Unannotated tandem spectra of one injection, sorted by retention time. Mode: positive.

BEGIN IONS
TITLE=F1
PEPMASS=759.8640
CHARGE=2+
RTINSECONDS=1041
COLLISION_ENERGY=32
920.8295 24
757.8560 49
612.8936 19
600.8823 15
599.8907 62
598.8918 207
597.8970 20
596.8948 43
584.9014 16
556.8761 11
538.8669 13
536.8550 12
453.9155 20
440.9188 10
439.9160 84
437.9212 26
435.9182 27
405.8784 30
397.9034 17
377.8766 12
368.2905 13
332.8147 11
331.7971 10
308.8032 11
307.8043 14
291.8046 18
279.8136 13
226.0690 12
185.0764 119
184.1018 21
184.0734 999
124.9997 47
END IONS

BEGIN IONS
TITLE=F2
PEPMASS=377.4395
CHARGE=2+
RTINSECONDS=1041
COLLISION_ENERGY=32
358.9120 192
358.4133 274
356.4092 241
349.9052 566
349.4102 999
348.9098 180
346.9100 190
340.9035 233
340.4025 392
339.9043 147
337.4102 181
321.3752 169
316.9585 316
310.9657 173
297.9496 134
296.9527 489
290.9626 218
278.9431 465
266.9851 123
260.9296 155
220.8800 191
202.8719 275
189.0057 137
111.5217 111
101.8855 129
90.9775 172
60.8820 102
END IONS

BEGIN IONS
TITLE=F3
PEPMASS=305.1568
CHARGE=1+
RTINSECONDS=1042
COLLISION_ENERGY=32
305.1578 999
291.9665 13
290.9624 112
277.8525 25
276.8544 21
272.9541 16
260.9138 11
259.8431 16
258.8422 12
242.9061 56
236.8777 16
234.8994 69
232.8835 22
230.8672 29
221.8842 43
220.8840 391
219.8740 118
218.9169 11
218.8683 301
217.8593 22
216.8899 48
204.8813 10
203.8793 81
202.8733 246
201.8655 111
200.8585 10
185.8705 11
183.8545 10
144.9588 9
118.9429 11
102.9480 23
84.9371 28
83.9296 12
68.9424 15
67.9350 98
51.9402 53
END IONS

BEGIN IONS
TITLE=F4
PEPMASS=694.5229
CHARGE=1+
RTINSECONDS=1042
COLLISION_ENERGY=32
80.9483 999
END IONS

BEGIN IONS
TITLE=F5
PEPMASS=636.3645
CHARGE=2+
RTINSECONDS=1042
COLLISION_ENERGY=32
1250.7319 290
1249.7274 533
1047.6532 11
1046.6592 23
885.6085 79
884.6082 217
866.5990 6
723.5650 22
722.5560 77
636.3638 999
550.1733 13
406.1294 16
389.1230 6
388.1222 71
365.1071 24
347.0960 16
312.4055 6
311.2947 8
302.7662 5
226.0691 29
215.8732 6
185.0438 7
159.1036 8
159.0771 10
138.9619 9
138.8739 11
138.8482 18
98.2829 7
END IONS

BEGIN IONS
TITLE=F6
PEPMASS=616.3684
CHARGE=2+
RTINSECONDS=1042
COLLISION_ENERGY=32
1028.6677 26
866.5979 23
731.2381 79
730.2382 427
728.2036 15
713.2303 55
712.2260 287
616.3595 170
550.1721 37
520.5033 15
504.5053 12
502.4961 32
497.7496 15
497.2556 31
406.1297 14
389.1234 14
388.1213 161
365.1045 41
347.0940 63
282.2790 67
280.2619 10
265.2717 127
264.2686 999
256.2649 21
252.2668 29
226.0687 63
204.0867 28
186.0750 21
185.0426 22
168.0662 10
144.0656 15
138.0548 25
126.0563 17
END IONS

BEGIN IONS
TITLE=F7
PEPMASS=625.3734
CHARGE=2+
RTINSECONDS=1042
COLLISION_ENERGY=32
1046.6445 37
1028.6292 25
885.6058 36
884.6082 94
866.5950 27
731.2383 71
730.2376 362
713.2342 59
712.2309 295
711.9588 17
616.8651 74
616.3695 155
550.1708 42
520.5056 35
509.1417 17
502.4942 40
497.2517 23
406.1248 28
388.1206 170
365.0999 40
347.0933 69
282.2800 70
265.2725 107
264.2684 999
256.2636 12
252.2673 37
226.0683 62
204.0875 67
186.0759 41
185.0430 18
168.0658 25
144.0648 40
138.0548 61
127.0593 12
126.0555 61
94.1238 13
END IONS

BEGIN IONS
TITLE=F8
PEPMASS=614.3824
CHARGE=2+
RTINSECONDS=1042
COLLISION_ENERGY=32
1180.3251 42
858.4117 41
845.6030 42
844.6181 97
520.5110 198
502.5017 59
366.1403 53
282.2798 97
265.2725 80
264.2683 999
252.2700 106
204.0869 297
186.0747 189
168.0663 204
144.0665 136
138.0550 480
137.2661 42
126.0548 313
96.0442 48
END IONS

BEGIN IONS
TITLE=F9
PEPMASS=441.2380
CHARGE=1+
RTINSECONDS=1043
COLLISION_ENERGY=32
315.1571 999
176.9933 296
171.0059 196
END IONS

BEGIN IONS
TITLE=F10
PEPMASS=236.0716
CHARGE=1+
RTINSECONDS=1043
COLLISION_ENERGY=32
225.9761 73
222.0311 118
221.9553 173
208.0469 164
207.9682 279
204.0210 71
193.9976 76
189.9576 174
188.0241 68
176.0231 369
175.9985 230
174.0060 731
147.9885 66
146.0120 95
132.9599 65
130.9433 213
127.9690 122
125.9713 334
119.9511 173
108.9596 130
107.9615 999
106.9644 175
106.9439 111
105.0340 138
104.9480 63
102.9484 92
101.9409 87
93.9464 67
86.0969 80
83.9299 186
82.9451 154
80.9484 178
75.9355 88
74.9368 60
67.9356 74
51.9404 194
END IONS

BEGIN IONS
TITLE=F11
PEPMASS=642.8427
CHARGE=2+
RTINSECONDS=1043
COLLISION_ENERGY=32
919.5417 90
918.5434 105
844.6028 77
520.5067 154
502.4989 73
423.0562 80
400.0406 85
382.0288 76
381.0317 86
366.1397 128
341.3056 60
339.0239 56
333.0263 135
332.0273 59
321.0248 82
282.2799 87
279.9981 338
279.0026 249
278.0145 55
265.2700 172
264.2686 999
261.0053 106
260.0076 55
252.2688 72
237.9905 71
236.9915 78
204.0864 475
200.9866 59
186.0767 289
168.0658 225
160.8990 60
160.8657 100
144.0659 239
138.0550 527
126.0549 302
END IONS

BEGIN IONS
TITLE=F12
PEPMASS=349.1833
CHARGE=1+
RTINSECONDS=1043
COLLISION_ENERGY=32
349.1825 999
320.9590 47
317.2102 9
302.9450 38
272.9805 74
259.0430 7
218.8891 28
216.8734 34
200.8790 34
199.8701 8
139.0148 18
90.0656 7
80.9481 11
64.9778 14
END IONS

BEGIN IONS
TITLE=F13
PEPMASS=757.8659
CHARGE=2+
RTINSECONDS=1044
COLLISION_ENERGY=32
917.8505 23
916.8330 47
757.8677 176
626.8871 17
612.9011 96
599.9051 32
598.8944 171
596.8914 46
594.8983 59
582.8808 18
568.8725 18
552.8860 16
550.8746 16
467.9186 18
463.2288 18
453.9194 25
439.9185 58
435.9222 24
418.8747 15
406.7503 17
405.8733 14
374.7286 36
372.7138 15
291.8058 16
274.7984 16
184.0735 999
125.0003 34
END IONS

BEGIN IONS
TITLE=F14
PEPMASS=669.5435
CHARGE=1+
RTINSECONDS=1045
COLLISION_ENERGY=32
669.5438 999
463.2057 13
365.3080 11
339.2965 12
331.2479 10
311.2922 12
283.2643 14
END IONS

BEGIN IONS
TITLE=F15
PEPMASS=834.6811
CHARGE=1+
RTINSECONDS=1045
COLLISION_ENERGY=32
834.6814 999
747.4939 13
654.6187 7
463.2238 9
207.9994 6
203.0531 7
184.0730 19
146.9831 6
124.9368 7
86.0963 7
END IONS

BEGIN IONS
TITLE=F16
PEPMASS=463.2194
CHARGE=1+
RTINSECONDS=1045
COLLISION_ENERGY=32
463.2138 999
403.1165 13
300.1587 13
173.1517 13
155.0701 23
137.0591 17
124.9363 41
80.9473 29
END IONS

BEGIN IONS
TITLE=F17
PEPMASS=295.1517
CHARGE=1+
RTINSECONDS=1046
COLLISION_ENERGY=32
268.9022 148
267.8228 422
266.9669 253
266.8234 259
264.9931 393
254.8887 137
252.9569 400
250.8919 164
248.9543 178
236.9613 157
236.8765 210
235.0815 156
224.8768 161
222.8841 202
208.8843 543
207.8761 134
206.8687 174
204.8751 134
190.8732 186
184.0736 108
158.9641 582
142.9997 111
134.9585 297
123.0414 134
90.9766 999
90.9480 109
82.9448 276
80.9481 373
72.9370 372
END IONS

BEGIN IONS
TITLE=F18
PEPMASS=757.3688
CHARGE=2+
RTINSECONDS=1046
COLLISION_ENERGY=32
1495.4249 68
916.8281 168
771.8761 88
755.8603 67
699.5214 306
698.5307 987
697.5282 999
640.4651 127
639.4576 585
638.4523 638
612.9036 220
599.8907 70
598.8878 507
596.8954 153
594.8955 184
564.8568 71
552.8741 69
516.4659 69
515.4614 556
514.4575 611
453.9405 77
439.9185 194
435.9182 87
405.8689 67
374.7318 87
349.1208 56
302.7979 64
184.0731 766
146.9827 261
141.7334 53
140.0139 52
END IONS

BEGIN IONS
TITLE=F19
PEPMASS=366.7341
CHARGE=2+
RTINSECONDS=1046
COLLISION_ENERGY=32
533.1148 69
468.2110 90
366.7381 119
357.7343 363
357.2351 200
356.7205 124
338.9310 427
337.9326 951
336.9317 98
320.9212 139
319.9197 192
307.2635 270
293.1518 171
259.0046 137
221.8833 114
220.8763 94
219.8682 393
218.8690 222
203.8743 244
201.8629 72
184.0734 999
179.4157 71
158.9656 74
141.6537 65
109.1024 76
95.0853 144
86.0966 194
83.0851 115
81.0704 118
80.9478 98
69.0700 100
67.0541 108
53.3908 62
END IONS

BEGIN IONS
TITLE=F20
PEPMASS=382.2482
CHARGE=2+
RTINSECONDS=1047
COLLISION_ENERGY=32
530.3891 20
468.2200 62
373.7406 71
366.7350 99
366.2286 37
365.7324 20
357.7292 502
357.2300 294
356.7274 191
300.1609 70
294.6619 21
294.1589 79
293.6534 45
293.1512 198
287.1501 21
286.1436 33
280.1425 33
279.1378 41
264.2707 45
259.0012 98
258.0058 25
256.0017 38
185.0752 28
184.0733 999
125.0006 59
109.1010 22
104.1066 36
95.0850 34
93.0698 47
86.0964 146
81.0697 31
79.0543 25
71.0855 30
67.0540 28
60.0811 27
57.0701 44
END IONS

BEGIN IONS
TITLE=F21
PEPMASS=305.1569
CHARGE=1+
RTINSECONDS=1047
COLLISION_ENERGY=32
305.1578 999
291.9649 14
290.9633 119
277.8519 22
276.9447 11
276.8541 20
275.9361 12
272.9534 19
248.8765 13
242.9057 55
236.8769 15
234.9000 68
232.8827 28
230.8664 35
221.8862 39
220.8838 440
219.8754 123
218.8681 351
217.8549 26
216.8896 49
204.8819 11
203.8792 93
202.8731 291
201.8658 117
201.8282 10
200.8574 16
184.8633 18
183.8547 13
144.9588 10
102.9482 22
84.9374 39
83.9302 13
71.0493 10
68.9427 18
67.9350 105
51.9402 57
END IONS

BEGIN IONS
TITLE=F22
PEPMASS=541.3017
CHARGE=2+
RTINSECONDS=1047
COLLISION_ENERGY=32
682.5605 78
521.5124 43
520.5084 135
502.4983 53
451.7720 47
451.2703 74
450.7715 89
399.2164 69
382.0307 122
381.0326 93
370.7437 58
370.2444 109
369.7457 103
339.2031 38
322.0107 47
282.2795 75
279.9987 113
279.0001 106
265.2718 165
264.2685 999
252.2696 57
237.9883 90
236.9900 87
219.9774 45
218.9802 43
201.9664 51
200.9692 98
188.9684 44
177.9677 47
176.9692 52
160.9744 49
145.0497 51
127.0393 60
97.0285 129
91.0392 99
85.0285 117
END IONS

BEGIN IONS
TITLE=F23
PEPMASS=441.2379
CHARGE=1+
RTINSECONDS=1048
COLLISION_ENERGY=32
315.1567 999
176.9931 445
171.0073 287
END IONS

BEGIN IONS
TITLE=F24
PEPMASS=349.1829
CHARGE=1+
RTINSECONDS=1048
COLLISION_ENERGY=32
349.1826 999
334.9895 10
320.9637 51
308.2362 9
302.9469 44
272.9821 62
268.9922 10
264.8705 8
218.8916 35
216.8742 26
214.9007 9
200.8785 32
139.0150 26
107.0857 7
80.9471 10
61.9548 7
END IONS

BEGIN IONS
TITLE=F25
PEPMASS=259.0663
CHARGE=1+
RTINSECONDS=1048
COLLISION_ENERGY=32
245.0506 939
231.0390 54
229.0499 18
227.0477 76
220.8814 28
219.8770 163
218.8684 137
215.0402 999
213.0274 36
212.9748 18
203.8805 31
202.8795 27
201.8658 66
201.0252 82
197.0297 115
185.0298 280
183.0136 38
167.0187 87
102.9481 26
83.9299 26
67.9348 49
51.9401 29
END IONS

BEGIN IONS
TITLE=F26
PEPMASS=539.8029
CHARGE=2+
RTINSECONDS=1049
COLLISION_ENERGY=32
592.4435 48
521.5071 66
520.5099 139
453.7194 45
449.7795 69
408.2083 47
379.0334 190
368.7410 62
319.0092 124
313.1831 206
309.4118 44
299.1660 180
288.9991 87
282.2790 118
277.0030 155
265.2710 192
264.2686 999
252.2676 56
234.9893 134
198.9698 78
180.0064 40
174.9678 46
99.8130 42
97.0288 53
77.9589 47
END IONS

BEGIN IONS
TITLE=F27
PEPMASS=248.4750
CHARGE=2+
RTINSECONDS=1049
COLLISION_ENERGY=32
241.8646 203
237.5656 182
236.4532 284
234.0279 504
233.1539 351
227.9539 207
227.4511 653
220.4444 284
216.0199 221
203.0261 190
202.0369 216
189.0050 288
188.0219 957
186.0072 261
159.0652 999
147.9910 426
146.9747 224
132.6787 162
131.0028 179
99.0439 418
72.9371 188
53.6061 212
END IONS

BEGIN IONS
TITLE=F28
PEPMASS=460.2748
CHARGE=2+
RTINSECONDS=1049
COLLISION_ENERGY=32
872.5911 120
520.5159 149
519.5477 85
460.2705 127
399.2146 146
382.0284 207
287.9984 90
265.2694 182
264.2682 999
237.9882 133
97.0287 169
91.0395 115
85.0283 144
80.9479 97
69.0229 90
END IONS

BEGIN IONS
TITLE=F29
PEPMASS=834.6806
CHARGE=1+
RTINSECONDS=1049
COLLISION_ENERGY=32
834.6813 999
747.4780 12
672.6302 5
654.6211 6
463.2207 8
203.0532 6
184.0742 13
124.9374 5
END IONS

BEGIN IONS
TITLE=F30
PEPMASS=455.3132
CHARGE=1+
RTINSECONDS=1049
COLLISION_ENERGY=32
455.3141 999
338.1676 7
329.1712 11
316.1217 6
315.1583 16
203.8801 10
184.0739 17
80.9478 15
END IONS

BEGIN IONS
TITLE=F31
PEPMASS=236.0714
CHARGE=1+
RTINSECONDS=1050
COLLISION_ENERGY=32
222.0311 102
221.9917 66
221.9540 149
208.0489 98
207.9667 214
204.0191 83
193.9993 76
189.9576 141
188.0206 66
176.0223 358
175.9968 212
174.0063 792
146.0121 80
144.9579 79
131.9974 75
130.9434 180
127.9673 152
125.9717 415
119.9505 72
118.9438 103
108.9590 171
107.9617 999
106.9638 155
106.9431 95
105.0325 100
104.9483 78
101.9399 126
93.9463 75
90.9765 94
86.0957 88
83.9297 250
82.9446 116
80.9477 143
75.9354 105
67.9350 87
51.9402 181
END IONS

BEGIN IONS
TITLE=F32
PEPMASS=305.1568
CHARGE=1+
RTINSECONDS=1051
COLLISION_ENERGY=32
305.1581 999
290.9629 108
277.8507 26
276.8546 25
272.9526 22
259.8398 14
258.8427 15
248.8750 12
242.9043 57
236.8782 16
234.8994 74
232.8834 25
230.8687 29
222.8890 10
221.8852 45
220.8839 413
219.8758 119
218.9172 10
218.8685 320
217.8581 30
216.8886 50
204.8828 11
203.8798 89
202.8735 246
201.8659 110
200.8570 16
185.8709 13
184.8645 22
183.8547 15
102.9481 28
96.9381 9
90.9763 14
84.9376 30
68.9427 12
67.9350 98
51.9403 59
END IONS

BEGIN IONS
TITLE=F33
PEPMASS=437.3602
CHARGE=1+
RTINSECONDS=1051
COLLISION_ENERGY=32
437.3590 999
281.9241 12
208.8789 13
202.8690 14
184.0739 48
175.0379 11
134.0033 13
90.9771 13
80.9478 15
57.0700 12
END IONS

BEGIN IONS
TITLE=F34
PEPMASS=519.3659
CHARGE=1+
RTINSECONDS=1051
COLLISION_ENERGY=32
519.3599 999
491.3699 311
491.2189 33
473.3533 88
383.2835 48
266.9598 65
115.0384 61
90.9770 31
80.9476 40
57.0699 108
END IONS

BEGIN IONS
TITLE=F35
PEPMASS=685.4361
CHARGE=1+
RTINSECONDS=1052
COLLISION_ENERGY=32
685.4346 999
357.8775 12
302.8188 11
184.0731 32
94.0596 9
END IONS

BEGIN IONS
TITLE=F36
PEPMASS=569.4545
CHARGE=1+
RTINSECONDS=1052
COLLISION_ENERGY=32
569.4529 999
541.4580 236
513.4011 118
254.7469 41
216.9577 35
90.9764 35
80.9478 60
END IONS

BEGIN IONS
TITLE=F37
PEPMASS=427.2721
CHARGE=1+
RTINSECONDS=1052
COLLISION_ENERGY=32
395.2413 999
393.2370 329
391.2161 340
302.7934 422
269.1074 290
199.0266 514
189.0064 941
185.0126 530
181.0532 311
174.9899 481
170.9914 352
131.0000 337
105.0359 242
80.9479 484
END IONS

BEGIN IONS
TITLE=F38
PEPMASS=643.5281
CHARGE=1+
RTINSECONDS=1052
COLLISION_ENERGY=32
643.5312 999
475.1630 16
302.7651 23
215.8699 14
END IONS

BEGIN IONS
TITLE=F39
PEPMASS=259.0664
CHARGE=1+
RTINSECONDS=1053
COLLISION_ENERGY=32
245.0508 999
231.0350 59
227.0517 79
220.8839 27
219.8769 160
218.8689 152
215.0403 984
213.0272 49
212.9719 32
203.8811 49
202.8827 16
201.8659 71
201.0241 81
199.0573 24
197.0300 141
185.0659 17
185.0296 286
183.0167 36
170.1179 39
167.0177 89
117.9356 20
102.9483 32
85.9451 19
84.9374 27
83.9293 20
82.9444 23
80.9483 21
67.9351 49
51.9402 37
END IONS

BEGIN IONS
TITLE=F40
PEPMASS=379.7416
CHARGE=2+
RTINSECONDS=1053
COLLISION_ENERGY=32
556.3964 29
496.2498 25
379.7413 85
371.2380 176
370.7368 468
370.2400 71
369.7314 28
318.1751 40
277.0095 24
274.9964 20
273.9988 25
262.2527 67
260.2371 40
259.0019 112
252.1212 19
251.6241 22
251.1247 41
240.9930 15
236.9848 15
221.5876 18
185.0777 42
184.0735 999
184.0425 17
125.0000 45
109.1014 15
104.1073 27
102.0921 24
100.1119 16
95.0858 23
93.0702 17
86.0965 138
83.0856 19
81.0701 27
69.0700 18
60.0810 30
55.0546 19
END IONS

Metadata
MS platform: Thermo Q Exactive HF-X Orbitrap
Preparation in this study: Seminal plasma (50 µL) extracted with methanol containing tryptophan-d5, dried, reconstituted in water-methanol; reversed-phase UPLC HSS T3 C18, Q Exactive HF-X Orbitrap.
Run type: pooled QC
Run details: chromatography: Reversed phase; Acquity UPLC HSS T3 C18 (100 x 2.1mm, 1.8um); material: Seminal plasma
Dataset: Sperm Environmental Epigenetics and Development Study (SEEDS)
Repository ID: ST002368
